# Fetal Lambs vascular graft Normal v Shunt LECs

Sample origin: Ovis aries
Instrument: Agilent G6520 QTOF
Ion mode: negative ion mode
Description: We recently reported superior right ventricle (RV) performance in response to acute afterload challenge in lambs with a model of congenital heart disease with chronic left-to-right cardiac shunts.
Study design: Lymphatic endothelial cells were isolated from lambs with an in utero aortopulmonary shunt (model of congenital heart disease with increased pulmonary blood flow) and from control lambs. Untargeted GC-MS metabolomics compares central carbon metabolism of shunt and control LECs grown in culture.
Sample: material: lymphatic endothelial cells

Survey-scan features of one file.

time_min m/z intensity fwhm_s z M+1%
9.38 282.255 1.5e3 11 - -
9.38 1128.180 1.4e3 88 - -
9.38 390.828 1.3e3 45 - -
9.39 851.384 4.2e3 193 - -
9.39 705.488 2.2e3 131 - -
9.39 1108.200 1.8e3 113 - -
9.39 1004.267 1.6e3 136 - -
9.39 278.946 1.4e3 56 - -
9.39 1141.176 1.4e3 48 - -
9.41 848.389 2.3e3 78 - -
9.41 1086.880 2.1e3 29 - -
9.41 1125.520 2.0e3 105 - -
9.41 1066.894 1.9e3 37 - -
9.41 588.572 1.6e3 156 - -
9.41 1010.261 1.3e3 55 - -
9.43 822.406 4.9e3 193 - -
9.43 767.442 4.7e3 162 - -
9.43 880.364 4.2e3 135 - -
9.43 996.279 2.9e3 69 - -
9.43 708.484 2.8e3 79 - -
9.43 733.470 2.2e3 50 - -
9.43 820.408 1.8e3 55 - -
9.43 1124.853 1.8e3 50 - -
9.43 1124.182 1.6e3 43 - -
9.44 1116.192 4.9e3 193 1 98
9.44 763.447 4.2e3 127 - -
9.44 1143.176 3.8e3 193 - -
9.44 739.459 3.0e3 193 - -
9.44 1126.849 1.7e3 97 - -
9.44 1066.226 1.7e3 69 - -
9.44 1152.159 1.3e3 63 - -
9.46 826.397 4.3e3 193 - -
9.46 942.315 4.2e3 191 - -
9.46 1113.195 2.3e3 59 - -
9.46 589.570 2.2e3 102 - -
9.46 1067.559 1.9e3 133 - -
9.46 390.710 1.8e3 38 - -
9.46 1104.870 1.6e3 27 - -
9.46 995.284 1.4e3 61 - -
9.46 969.815 1.4e3 61 1 77
